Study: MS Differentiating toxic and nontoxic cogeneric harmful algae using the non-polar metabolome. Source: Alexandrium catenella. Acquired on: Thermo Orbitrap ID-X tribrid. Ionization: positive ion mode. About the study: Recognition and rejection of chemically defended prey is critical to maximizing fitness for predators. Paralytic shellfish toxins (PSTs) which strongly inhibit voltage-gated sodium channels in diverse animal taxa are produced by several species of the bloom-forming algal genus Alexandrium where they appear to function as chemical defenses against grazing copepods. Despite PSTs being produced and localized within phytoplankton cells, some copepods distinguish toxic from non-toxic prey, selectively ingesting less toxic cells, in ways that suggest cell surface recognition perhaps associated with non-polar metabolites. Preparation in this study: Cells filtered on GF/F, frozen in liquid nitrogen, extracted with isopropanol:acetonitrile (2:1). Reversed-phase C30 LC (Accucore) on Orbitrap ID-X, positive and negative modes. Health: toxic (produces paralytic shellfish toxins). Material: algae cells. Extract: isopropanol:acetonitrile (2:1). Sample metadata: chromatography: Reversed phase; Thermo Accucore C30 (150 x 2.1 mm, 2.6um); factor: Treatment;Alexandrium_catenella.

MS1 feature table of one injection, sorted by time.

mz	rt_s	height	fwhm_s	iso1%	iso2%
707.536	257	5.2e5	6	50	11
602.514	258	1.6e6	6	45	11
810.573	258	9.5e5	5	54	15
690.507	258	6.7e5	4	47	11
584.504	258	5.7e5	6	44	14
832.555	258	4.1e5	4	47	-
768.635	258	8.9e5	4	51	10
827.599	258	6.5e5	4	44	12
970.682	258	4.3e5	4	57	19
1260.767	259	7.4e5	7	69	-
624.496	260	5.8e5	6	46	-
436.342	260	1.5e6	44	-	-
413.266	260	6.6e5	16	27	-
668.619	260	6.4e5	4	44	11
680.557	261	4.6e5	6	41	-
439.462	262	3.9e5	6	25	-
842.078	262	3.8e5	6	39	-
478.389	263	1.5e6	18	-	-
757.552	263	1.5e6	6	44	-
935.553	263	6.8e5	6	59	21
1448.003	263	1.1e6	4	93	52
751.470	263	1.1e6	6	47	16
800.588	263	7.7e5	4	45	13
492.405	263	7.1e5	20	-	-
803.483	263	6.1e5	5	41	17
814.635	263	4.6e5	5	57	-
841.577	263	4.5e5	7	56	-
800.619	263	4.5e5	4	35	-
713.514	264	6.1e5	6	54	21
894.682	264	4.9e5	5	-	-
385.274	264	4.9e5	4	28	-
792.590	265	1.2e6	4	48	-
895.685	265	4.6e5	4	32	-
1297.955	265	7.2e5	4	103	41
545.456	265	6.2e5	3	41	-
932.661	265	5.7e5	6	66	-
479.392	265	4.6e5	27	17	-
592.650	266	2.5e6	4	48	10
608.525	266	1.2e6	5	38	-
563.467	266	1.0e6	5	-	-
416.373	266	6.8e5	30	-	-
677.619	266	6.4e5	4	34	-
965.600	266	5.3e5	9	75	-
540.535	266	4.3e5	6	38	-
1325.003	266	4.3e5	4	107	49
691.635	266	3.8e5	4	41	-
635.572	266	9.2e5	4	41	-
1002.739	266	6.6e5	4	55	27
960.692	266	4.3e5	4	68	-
569.435	267	1.6e6	5	39	10
1174.956	267	6.3e5	4	92	39
1106.823	267	5.7e5	3	64	27
1147.909	267	1.1e6	4	75	40
656.540	267	4.2e5	4	62	-
749.533	268	1.4e6	4	46	15
494.566	268	5.3e5	6	46	-
1180.021	268	5.3e5	3	93	41
577.519	268	1.8e6	5	38	9
788.589	268	1.2e6	4	42	12
692.559	268	6.9e5	4	52	-
786.573	268	5.1e5	4	46	-
904.582	268	4.1e5	3	36	-
1365.055	268	3.8e5	3	73	45
612.496	269	4.1e6	5	38	7
1098.714	269	2.6e6	5	56	19
825.549	269	2.5e6	3	56	18
775.549	269	2.2e6	5	45	18
771.573	269	2.0e6	4	-	-
338.342	269	5.1e5	9	-	-
819.513	269	4.7e5	5	43	-
603.535	270	2.3e6	5	43	10
851.564	270	2.2e6	3	43	13
797.530	270	1.9e6	4	52	12
771.515	270	9.6e5	4	42	14
656.525	270	9.2e5	4	-	-
1099.674	270	4.5e5	6	83	-
609.449	271	3.3e6	5	39	10
590.476	271	8.8e5	3	34	-
1224.972	271	4.7e5	2	90	-
668.525	271	4.5e5	5	42	-
922.677	271	4.4e5	4	43	-
651.439	271	1.9e6	7	-	-
872.603	271	1.8e6	2	62	-
814.619	271	1.4e6	3	-	-
369.352	271	1.0e6	7	32	-
786.588	271	8.6e5	3	-	-
657.520	271	8.0e5	7	-	-
730.583	271	5.4e5	3	-	-
569.456	271	4.2e5	5	49	-
838.571	271	3.7e5	3	-	-
1247.940	272	3.6e6	7	88	42
568.494	272	3.4e6	5	39	8
1221.924	272	1.6e6	4	79	29
587.467	272	5.5e5	3	32	-
632.524	272	4.6e5	4	61	-
613.483	272	4.0e6	5	46	9
595.472	272	1.9e6	3	55	14
173.448	272	5.1e5	4	-	-
313.274	272	4.7e5	4	-	-
311.237	272	4.1e5	4	-	-
